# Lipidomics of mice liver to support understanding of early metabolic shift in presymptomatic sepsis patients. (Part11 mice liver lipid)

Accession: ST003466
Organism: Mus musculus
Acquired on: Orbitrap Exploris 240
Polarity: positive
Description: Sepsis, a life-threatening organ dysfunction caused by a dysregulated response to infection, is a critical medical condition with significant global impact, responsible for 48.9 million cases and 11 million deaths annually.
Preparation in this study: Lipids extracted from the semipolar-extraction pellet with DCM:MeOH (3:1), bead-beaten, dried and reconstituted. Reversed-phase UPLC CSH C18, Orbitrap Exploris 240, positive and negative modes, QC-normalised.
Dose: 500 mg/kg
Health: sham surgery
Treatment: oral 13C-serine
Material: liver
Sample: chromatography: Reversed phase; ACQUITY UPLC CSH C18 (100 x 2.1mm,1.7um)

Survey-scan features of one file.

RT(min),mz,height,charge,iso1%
0.54,243.183,1.1e7,2,30
0.54,485.358,7.3e6,1,30
0.55,384.772,5.4e6,2,47
0.56,202.180,1.9e7,1,12
0.58,316.212,3.1e7,1,18
0.58,300.216,2.4e6,-,-
0.58,272.186,1.9e6,-,-
0.59,599.390,1.1e7,1,34
0.59,300.199,5.3e6,2,33
0.59,230.175,2.0e6,-,-
0.60,221.111,9.9e7,1,13
0.60,279.116,1.2e7,1,17
0.60,513.353,3.5e6,1,30
0.60,460.254,1.5e6,-,-
0.62,238.099,4.8e8,1,15
0.62,207.057,2.4e7,1,17
0.62,220.089,1.2e7,1,15
0.62,202.078,1.1e7,1,10
0.62,441.788,5.0e6,2,63
0.62,203.086,2.2e6,-,-
0.62,882.568,1.6e6,1,69
0.62,414.336,1.5e6,-,-
0.63,446.399,2.2e6,1,33
0.64,224.084,1.4e7,1,13
0.64,430.243,1.3e7,1,22
0.64,444.383,3.9e6,-,-
0.65,583.377,1.6e6,-,-
0.66,344.207,2.3e6,1,22
0.69,713.422,3.2e6,1,44
0.71,205.079,2.5e7,1,12
0.71,267.001,2.6e6,-,-
0.72,449.349,2.2e7,1,26
0.72,393.286,1.3e7,1,24
0.72,376.259,9.4e6,1,21
0.72,477.380,1.7e6,-,-
0.73,437.193,1.0e7,1,27
0.73,627.385,1.5e6,-,-
0.74,415.211,5.4e8,1,27
0.74,488.301,2.7e8,1,32
0.74,460.269,2.1e8,1,30
0.74,432.238,1.7e8,1,25
0.74,474.285,4.4e7,1,33
0.74,458.254,2.0e7,1,28
0.74,453.167,1.6e7,1,35
0.74,281.138,1.5e7,1,14
0.74,846.442,1.5e7,1,75
0.74,202.078,1.4e7,1,13
0.74,295.118,8.0e6,-,-
0.74,397.201,7.1e6,1,28
0.74,502.316,4.4e6,1,34
0.74,516.332,4.2e6,1,32
0.74,446.254,3.8e6,1,20
0.74,203.086,3.4e6,-,-
0.74,736.353,3.0e6,-,-
0.74,514.297,2.7e6,1,18
0.74,473.264,1.8e6,-,-
0.74,652.303,1.7e6,-,-
0.74,299.122,1.5e6,-,-
0.76,250.119,4.4e6,1,16
0.76,498.804,1.6e6,2,51
0.86,245.111,1.7e6,1,16
0.87,223.064,2.1e6,-,-
0.98,568.340,3.8e7,1,36
1.03,526.293,9.9e6,1,34
1.03,430.404,1.5e6,1,31
1.04,544.340,1.8e7,1,33
1.06,434.170,4.8e6,1,33
1.07,520.340,2.6e7,1,32
1.07,297.082,9.4e6,-,-
1.07,223.064,6.6e6,-,-
1.07,389.112,5.8e6,1,32
1.07,299.062,3.7e6,-,-
1.07,371.101,3.3e6,1,29
1.07,411.094,3.3e6,1,33
1.07,427.068,2.3e6,1,34
1.07,298.082,2.0e6,-,-
1.08,502.293,3.9e6,1,28
1.21,356.389,4.8e6,1,24
1.33,522.355,4.7e6,1,30
1.34,496.340,7.4e7,1,29
1.34,518.322,1.6e6,1,21
1.40,508.188,3.3e7,1,41
1.40,529.399,9.9e6,1,29
1.40,454.293,6.3e6,1,22
1.40,494.173,1.6e6,1,42
1.41,463.131,4.9e7,1,44
1.41,371.101,2.2e7,1,34
1.41,297.082,2.0e7,-,-
1.41,445.120,1.8e7,1,36
1.41,223.064,1.6e7,-,-
1.41,480.157,1.1e7,1,38
1.41,299.062,8.5e6,-,-
1.41,485.113,8.0e6,1,39
1.41,522.355,7.3e6,1,32
1.41,501.087,6.0e6,1,47
1.41,298.082,4.1e6,-,-
1.41,202.078,3.3e6,1,9
1.41,355.070,2.7e6,1,30
1.41,299.078,2.6e6,1,14
1.41,522.204,2.5e6,1,51
1.41,281.051,2.4e6,1,18
1.41,224.063,2.1e6,1,11
1.41,225.043,2.0e6,-,-
1.41,300.061,1.7e6,-,-
1.41,225.060,1.6e6,-,-
1.42,604.363,3.7e6,1,33
1.42,531.274,2.0e6,1,50
1.48,480.309,2.4e6,1,28
1.90,524.371,2.6e7,1,29
1.97,269.226,3.4e6,1,22
1.97,286.229,2.8e6,1,21
1.97,255.211,2.0e6,1,20
1.98,298.347,1.6e6,-,-
1.99,559.131,3.4e6,-,-
1.99,560.132,2.1e6,1,53
2.00,554.176,1.4e8,1,51
2.00,371.101,1.1e8,1,30
2.00,537.149,3.2e7,1,52
2.00,582.207,3.0e7,1,52
2.00,519.139,1.1e7,1,48
2.00,355.070,7.6e6,1,25
2.00,575.105,5.7e6,1,37
2.00,223.064,5.4e6,-,-
2.00,596.223,5.1e6,1,47
2.00,445.120,1.8e6,1,37
2.00,568.191,1.6e6,1,49
2.01,482.324,8.8e6,1,28
2.01,202.078,7.1e6,1,9
2.03,284.331,4.0e6,1,24
2.15,353.266,6.8e6,1,20
2.16,686.574,1.2e7,1,40
2.16,691.529,9.1e6,1,41
2.16,745.513,5.4e6,1,45
2.16,415.237,3.9e6,1,22
2.16,685.577,3.0e6,-,-
2.16,707.503,2.5e6,1,40
2.16,690.532,2.2e6,-,-
2.18,714.605,2.8e6,1,44
2.20,742.637,1.9e6,1,38
2.23,371.101,4.4e6,1,32
2.24,440.410,4.6e7,1,30
2.90,656.226,2.1e7,-,-
2.90,633.150,3.7e6,1,46
2.90,670.242,3.5e6,1,65
2.90,355.070,2.7e6,1,35
2.90,389.112,2.1e6,1,29
2.91,628.194,2.9e8,1,58
2.91,371.101,2.3e7,1,31
2.91,223.064,1.7e7,-,-
2.91,657.227,1.4e7,1,62
2.91,611.168,1.4e7,1,57
2.91,445.120,7.6e6,1,40
2.91,649.124,5.1e6,1,65
2.91,224.062,2.2e6,-,-
2.91,225.060,1.7e6,-,-
2.91,241.074,1.4e6,-,-
2.92,202.078,1.1e7,1,9
2.92,593.158,7.1e6,1,57
2.92,203.086,2.2e6,-,-
3.13,381.298,1.2e7,1,24
3.13,742.637,1.1e7,1,45
3.13,747.592,6.4e6,1,44
3.13,801.576,5.2e6,1,49
3.13,443.268,3.5e6,1,23
3.13,741.640,2.5e6,-,-
3.13,739.606,1.5e6,1,50
3.14,763.565,2.0e6,1,46
3.14,769.575,1.5e6,1,45
3.17,770.668,2.0e6,1,44
3.17,798.699,1.7e6,1,48
3.22,445.120,8.5e6,1,39
3.22,522.204,7.3e6,1,46
3.25,554.176,1.8e6,1,51
3.26,468.441,2.5e7,1,32
3.32,371.316,3.1e6,1,23
3.32,393.298,1.6e6,1,25
3.42,371.101,2.1e6,1,33
3.42,478.178,2.0e6,1,43
3.43,723.588,2.2e6,1,43
3.43,362.298,1.9e6,2,49
3.57,538.145,9.2e6,1,48
3.57,521.118,7.4e6,1,46
3.62,723.588,1.9e6,1,45
3.68,532.392,3.4e6,1,39
3.68,504.360,1.4e6,1,35
3.71,540.426,5.7e6,1,37
3.73,702.213,4.5e8,1,67
3.73,202.078,1.4e7,1,12
3.73,445.120,6.5e6,1,35
3.73,667.176,6.3e6,-,-
3.73,744.261,5.8e6,1,66
3.73,668.177,4.9e6,1,52
3.73,685.187,4.5e6,-,-
3.73,371.101,3.9e6,1,37
3.73,884.543,3.6e6,1,56
3.73,686.187,3.5e6,-,-
3.73,203.086,3.4e6,-,-
3.73,315.093,2.9e6,-,-
3.73,223.063,2.8e6,-,-
3.73,703.134,2.7e6,1,69
